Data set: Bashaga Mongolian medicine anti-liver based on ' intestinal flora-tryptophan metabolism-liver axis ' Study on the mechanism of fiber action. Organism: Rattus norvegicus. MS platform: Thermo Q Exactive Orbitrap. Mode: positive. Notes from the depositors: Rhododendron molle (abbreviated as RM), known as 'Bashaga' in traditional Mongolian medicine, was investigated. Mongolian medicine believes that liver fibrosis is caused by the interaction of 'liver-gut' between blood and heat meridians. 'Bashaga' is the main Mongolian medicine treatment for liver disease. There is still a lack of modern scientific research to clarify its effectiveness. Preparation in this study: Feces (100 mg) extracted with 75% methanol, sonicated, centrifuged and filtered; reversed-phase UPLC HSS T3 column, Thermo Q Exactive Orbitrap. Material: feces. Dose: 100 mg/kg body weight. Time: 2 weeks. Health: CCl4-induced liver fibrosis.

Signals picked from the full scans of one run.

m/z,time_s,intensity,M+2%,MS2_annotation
394.316,626,3.1e6,-,C20H44NO6+
443.314,626,2.9e6,-,
826.543,626,2.4e6,-,
326.305,630,7.4e6,-,
111.021,633,4.1e7,-,
139.988,633,2.6e7,40,
112.018,633,1.6e7,-,
181.014,633,5.9e6,-,
184.986,633,4.2e6,-,
295.263,633,3.8e6,-,
111.522,633,3.6e6,-,
804.530,633,2.4e6,-,
132.531,635,2.9e6,-,
782.517,635,2.6e6,-,
294.279,637,3.6e6,-,
154.990,639,1.5e7,-,
113.964,639,3.9e6,-,
169.977,639,3.7e6,-,
207.017,639,2.9e6,-,
417.300,639,2.8e6,-,
375.325,641,1.5e7,-,
393.336,641,5.1e6,-,C25H45O3+
309.242,641,2.6e6,-,
256.263,643,9.8e6,-,
435.355,645,8.6e6,-,
448.294,645,7.3e6,-,
413.373,645,5.6e6,-,C24H49N2O3+
426.313,645,3.8e6,-,
338.341,645,3.1e6,-,C22H44NO+
395.363,645,3.1e6,-,
409.310,645,3.0e6,-,C28H41O2+
313.273,648,2.7e6,-,
531.274,648,2.5e6,-,
110.020,650,3.0e7,-,
423.362,650,2.4e7,6,
441.372,650,6.4e6,-,
305.247,650,3.4e6,-,
110.522,650,2.5e6,-,
567.399,652,8.5e6,-,
545.384,652,8.0e6,-,
369.351,652,7.1e6,5,C27H45+
589.410,652,4.7e6,-,
182.985,652,4.4e6,-,
547.862,652,4.0e6,-,
481.365,652,2.8e6,-,
569.875,652,2.7e6,-,
501.358,656,7.8e6,-,
443.352,656,4.9e6,-,C29H47O3+
425.341,656,4.5e6,-,
525.849,656,4.4e6,-,
205.017,656,2.8e6,-,
523.371,658,9.6e6,-,
455.349,658,4.8e6,43,
503.836,658,4.1e6,-,
479.345,658,3.3e6,-,
478.305,658,3.3e6,-,
310.679,658,3.2e6,-,
734.504,658,2.9e6,-,
646.452,660,3.6e6,11,C34H64NO10+
690.477,660,3.6e6,10,C36H68NO11+
282.279,660,2.4e6,-,
411.362,663,2.4e7,5,C29H47O+
393.351,663,1.4e7,-,
256.263,663,4.4e6,-,C16H34NO+
896.629,663,4.1e6,19,
527.355,663,3.9e6,-,
940.656,663,3.5e6,21,
602.426,663,3.0e6,-,
189.164,663,2.8e6,-,
337.167,663,2.6e6,53,
497.360,665,5.4e6,-,
454.305,665,3.2e6,-,
499.339,667,1.4e7,-,
459.346,667,5.3e6,-,
808.577,669,5.4e6,15,
852.603,669,4.9e6,19,
501.297,669,3.7e6,-,
499.373,669,3.1e6,-,
270.279,671,1.1e7,-,
483.365,671,8.4e6,14,
764.550,671,3.9e6,14,
481.823,671,3.5e6,-,
131.162,673,9.9e6,-,
477.358,673,3.0e6,-,
369.297,673,2.5e6,-,
297.279,675,4.9e7,-,
265.252,675,1.4e7,-,C18H34O2 [M+H-H2O]+
283.263,675,4.6e6,-,
247.242,675,4.5e6,-,
315.289,675,4.1e6,-,C19H39O3+
720.524,675,3.8e6,12,
336.289,678,4.0e7,-,C21H38NO2+
455.345,678,2.7e6,-,
676.498,678,2.5e6,12,C36H70NO10+
483.381,680,4.7e6,-,
804.603,680,3.2e6,-,
848.629,680,2.6e6,-,C42H90NO15+
398.305,680,2.5e6,-,
591.459,682,7.1e6,-,
569.477,682,4.2e6,-,
